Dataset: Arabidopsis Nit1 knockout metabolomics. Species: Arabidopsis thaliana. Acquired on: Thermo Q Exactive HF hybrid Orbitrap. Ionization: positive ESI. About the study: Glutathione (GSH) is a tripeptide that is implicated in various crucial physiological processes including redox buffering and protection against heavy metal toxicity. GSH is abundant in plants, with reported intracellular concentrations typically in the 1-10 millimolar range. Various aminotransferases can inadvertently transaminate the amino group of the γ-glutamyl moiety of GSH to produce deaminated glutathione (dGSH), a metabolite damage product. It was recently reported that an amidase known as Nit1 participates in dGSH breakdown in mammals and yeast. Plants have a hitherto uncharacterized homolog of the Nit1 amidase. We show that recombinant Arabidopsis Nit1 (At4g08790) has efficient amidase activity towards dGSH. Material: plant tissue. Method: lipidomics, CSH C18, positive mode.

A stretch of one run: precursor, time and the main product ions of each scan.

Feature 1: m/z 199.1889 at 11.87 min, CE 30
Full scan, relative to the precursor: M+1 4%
[199.1890,100]
[80.9480,2]
[74.0966,2]
[82.9449,1]
[100.0760,1]

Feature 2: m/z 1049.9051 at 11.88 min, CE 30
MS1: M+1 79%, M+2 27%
[1049.9039,100]
[301.2142,66]
[771.6790,26]
[81.0700,6]
[95.0855,3]

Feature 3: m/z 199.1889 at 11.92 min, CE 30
[199.1889,100]
[74.0966,2]
[80.9481,2]
[82.9448,1]
[83.0854,1]
[100.0758,1]

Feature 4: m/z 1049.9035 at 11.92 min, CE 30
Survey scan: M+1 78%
[1049.9037,100]
[301.2142,63]
[771.6785,25]
[81.0700,7]
[95.0856,3]

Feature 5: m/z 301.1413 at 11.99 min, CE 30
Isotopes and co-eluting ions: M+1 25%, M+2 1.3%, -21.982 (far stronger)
[301.1426,100]
[106.0653,1]

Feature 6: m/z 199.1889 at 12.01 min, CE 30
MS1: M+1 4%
[199.1890,100]
[74.0966,2]
[80.9480,1]

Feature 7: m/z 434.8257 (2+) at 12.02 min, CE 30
[364.3157,100]
[364.8177,29]
[349.2741,21]
[331.2630,13]
[405.3009,13]
[261.2215,12]
[179.1432,10]
[95.0857,6]
[85.1014,6]
[71.0857,6]
[366.3733,5]
[203.1543,4]

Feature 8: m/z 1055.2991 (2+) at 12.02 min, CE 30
[299.0619,100]
[239.0952,83]
[355.0703,77]
[225.0431,59]
[91.0575,58]
[359.0288,51]
[167.0556,51]
[285.0098,37]
[73.0469,36]
[429.0890,30]
[300.0627,22]
[223.0637,21]
[356.0711,21]
[240.0961,14]
[149.0450,14]
[360.0291,14]
[221.0848,13]
[371.1011,11]
[430.0904,11]
[295.1030,9]
[226.0435,9]
[415.0374,8]
[357.0681,8]
[344.9767,7]
[373.0801,7]
[503.1104,7]
[286.0104,7]
[281.0510,7]
[227.0209,7]
[301.0603,6]
[418.9948,6]
[369.1223,6]
[168.0560,5]
[297.0798,4]
[361.0269,4]

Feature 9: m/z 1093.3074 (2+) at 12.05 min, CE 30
[299.0618,100]
[239.0951,89]
[355.0702,83]
[225.0429,63]
[91.0575,63]
[167.0556,52]
[359.0286,49]
[73.0469,42]
[285.0097,37]
[356.0707,34]
[300.0625,31]
[429.0890,28]
[223.0634,22]
[240.0959,21]
[357.0683,19]
[360.0294,18]
[301.0598,18]
[149.0450,16]
[221.0845,16]
[430.0897,14]
[226.0434,14]
[371.1010,12]
[361.0265,12]
[295.1035,11]
[241.0928,10]
[286.0101,10]
[431.0878,10]
[415.0367,8]
[281.0514,8]
[344.9757,7]
[373.0809,7]
[168.0559,7]
[503.1076,6]
[287.0079,6]
[297.0793,6]
[227.0414,6]

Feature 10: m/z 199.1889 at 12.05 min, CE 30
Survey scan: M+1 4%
[199.1889,100]
[74.0967,1]
[80.9480,1]
[100.0757,1]

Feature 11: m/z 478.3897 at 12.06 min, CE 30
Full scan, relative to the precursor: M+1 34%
[88.1122,100]

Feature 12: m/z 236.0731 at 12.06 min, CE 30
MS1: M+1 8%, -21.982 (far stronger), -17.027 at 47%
[104.0708,100]
[219.0477,57]
[171.1199,18]
[141.0009,15]
[133.1047,15]
[135.0839,10]
[236.0720,10]

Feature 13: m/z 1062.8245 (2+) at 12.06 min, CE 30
[239.0952,100]
[299.0620,56]
[225.0430,54]
[167.0556,50]
[91.0575,35]
[355.0702,35]
[295.1034,22]
[359.0287,21]
[73.0469,21]
[240.0960,20]
[221.0846,17]
[285.0097,15]
[300.0624,15]
[429.0888,14]
[369.1223,13]
[356.0707,13]
[149.0450,12]
[226.0435,10]
[241.0928,8]
[371.1007,8]
[360.0288,7]
[313.1138,6]
[168.0557,6]
[296.1048,6]
[357.0688,6]
[301.0601,6]
[430.0901,5]
[370.1231,5]
[227.0191,4]

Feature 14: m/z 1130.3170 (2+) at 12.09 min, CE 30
[299.0616,100]
[239.0950,87]
[355.0700,83]
[225.0427,62]
[91.0574,58]
[167.0554,52]
[359.0283,49]
[73.0469,44]
[285.0096,39]
[356.0707,33]
[300.0623,31]
[429.0887,30]
[223.0633,21]
[357.0682,20]
[240.0957,20]
[221.0844,19]
[360.0289,18]
[149.0448,18]
[301.0597,17]
[430.0896,15]
[226.0432,12]
[361.0264,12]
[371.1010,12]
[295.1031,11]
[286.0098,10]
[241.0923,10]
[431.0873,9]
[415.0367,8]
[281.0510,8]
[344.9756,8]
[168.0557,7]
[287.0071,7]
[503.1076,6]
[373.0804,6]
[227.0411,5]
[372.1016,5]

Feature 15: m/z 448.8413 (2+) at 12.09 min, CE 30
[378.3312,100]
[349.2741,26]
[378.8333,23]
[405.3005,17]
[261.2213,17]
[331.2638,16]
[179.1432,12]
[71.0858,9]
[85.1014,6]
[95.0857,6]
[247.2048,5]
[203.1546,4]

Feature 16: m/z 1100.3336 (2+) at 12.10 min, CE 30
[239.0952,100]
[225.0430,57]
[299.0621,56]
[167.0556,54]
[91.0576,39]
[355.0705,35]
[240.0959,25]
[73.0470,24]
[295.1037,22]
[359.0288,21]
[221.0848,20]
[149.0452,16]
[300.0629,15]
[429.0899,14]
[369.1225,14]
[285.0097,13]
[356.0714,13]
[226.0438,11]
[241.0925,11]
[301.0606,10]
[357.0684,9]
[360.0290,8]
[296.1039,8]
[371.1049,7]
[430.0884,7]
[313.1147,7]
[168.0560,7]
[370.1227,6]
[227.0436,5]
[361.0261,5]
[281.0516,5]
[286.0117,4]
[227.0186,4]
[222.0849,4]

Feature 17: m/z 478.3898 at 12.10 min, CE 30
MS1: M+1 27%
[88.1122,100]

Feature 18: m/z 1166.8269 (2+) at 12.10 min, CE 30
[299.0618,100]
[239.0950,87]
[355.0702,80]
[225.0429,58]
[91.0575,55]
[167.0555,53]
[359.0285,52]
[73.0469,37]
[285.0096,36]
[429.0889,29]
[356.0707,25]
[300.0624,23]
[223.0636,18]
[240.0958,16]
[360.0292,15]
[221.0846,13]
[149.0449,12]
[371.1010,12]
[430.0896,11]
[357.0682,11]
[226.0434,10]
[295.1034,10]
[301.0595,9]
[415.0367,9]
[286.0100,8]
[361.0268,8]
[344.9761,7]
[503.1078,7]
[373.0797,7]
[281.0513,6]
[241.0924,6]
[431.0874,5]
[168.0556,5]
[369.1226,5]
[418.9959,5]
[227.0221,5]

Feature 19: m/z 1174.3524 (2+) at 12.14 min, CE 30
[239.0952,100]
[225.0431,58]
[299.0619,53]
[167.0556,52]
[91.0575,38]
[355.0703,29]
[240.0960,22]
[73.0469,21]
[359.0290,21]
[295.1038,20]
[221.0846,16]
[300.0622,15]
[285.0095,13]
[226.0437,12]
[356.0711,12]
[369.1216,12]
[149.0451,12]
[429.0890,11]
[241.0925,10]
[360.0295,9]
[301.0599,8]
[357.0691,7]
[168.0560,7]
[430.0889,6]
[371.1017,6]
[313.1146,6]
[296.1045,6]
[361.0276,5]
[227.0438,5]
[370.1224,5]
[281.0504,4]

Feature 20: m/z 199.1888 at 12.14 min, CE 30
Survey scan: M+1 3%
[199.1890,100]
[74.0967,1]
[83.0858,1]
[100.0758,1]

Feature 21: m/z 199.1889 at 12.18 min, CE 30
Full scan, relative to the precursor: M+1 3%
[199.1889,100]
[74.0966,2]
[83.0855,1]

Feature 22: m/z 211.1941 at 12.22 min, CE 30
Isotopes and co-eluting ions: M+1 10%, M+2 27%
[88.1123,100]

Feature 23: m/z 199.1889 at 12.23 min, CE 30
[199.1890,100]
[74.0965,2]
[80.9479,1]

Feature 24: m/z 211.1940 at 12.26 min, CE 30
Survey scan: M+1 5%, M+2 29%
[88.1123,100]

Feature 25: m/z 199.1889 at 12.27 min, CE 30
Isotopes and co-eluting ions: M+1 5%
[199.1889,100]
[74.0967,2]
[80.9480,1]

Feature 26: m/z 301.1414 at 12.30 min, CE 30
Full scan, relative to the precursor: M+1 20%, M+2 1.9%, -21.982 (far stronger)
[301.1426,100]
[106.0653,1]

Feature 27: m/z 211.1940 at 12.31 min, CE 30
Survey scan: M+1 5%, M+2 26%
[88.1122,100]

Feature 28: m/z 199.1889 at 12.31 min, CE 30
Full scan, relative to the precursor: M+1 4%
[199.1890,100]
[80.9479,1]
[74.0965,1]

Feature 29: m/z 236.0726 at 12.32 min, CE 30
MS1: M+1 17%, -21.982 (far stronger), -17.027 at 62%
[104.0708,100]
[219.0479,94]
[236.0724,25]
[141.0006,24]
[171.1197,22]
[219.2010,12]
[133.1045,6]

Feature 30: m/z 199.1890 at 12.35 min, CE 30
[199.1890,100]
[74.0967,2]
[100.0757,1]

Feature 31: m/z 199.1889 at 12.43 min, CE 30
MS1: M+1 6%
[199.1889,100]
[80.9480,3]
[74.0966,1]
[82.9452,1]
[100.0756,1]
[97.1016,1]
[83.0857,1]

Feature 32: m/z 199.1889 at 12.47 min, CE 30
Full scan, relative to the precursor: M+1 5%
[199.1889,100]
[80.9479,3]
[74.0964,2]
[82.9449,2]
[100.0760,1]

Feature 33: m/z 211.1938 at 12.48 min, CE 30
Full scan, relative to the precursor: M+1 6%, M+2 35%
[88.1122,100]

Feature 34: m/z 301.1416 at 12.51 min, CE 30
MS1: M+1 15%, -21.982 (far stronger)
[301.1422,100]
[218.0179,1]

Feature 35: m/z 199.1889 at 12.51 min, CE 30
[199.1890,100]
[80.9480,4]
[74.0966,1]
[82.9451,1]
[100.0758,1]

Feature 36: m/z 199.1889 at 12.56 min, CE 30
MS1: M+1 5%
[199.1889,100]
[80.9480,4]
[82.9450,2]
[74.0964,1]

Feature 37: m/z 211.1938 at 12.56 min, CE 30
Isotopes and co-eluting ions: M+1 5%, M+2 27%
[88.1122,100]

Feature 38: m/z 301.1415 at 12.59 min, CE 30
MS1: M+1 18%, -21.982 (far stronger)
[301.1420,100]
[301.1844,1]

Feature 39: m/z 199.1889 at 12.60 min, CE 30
[199.1889,100]
[80.9480,5]
[82.9450,2]
[74.0965,2]

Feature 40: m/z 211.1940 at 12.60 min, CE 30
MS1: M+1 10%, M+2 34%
[88.1123,100]
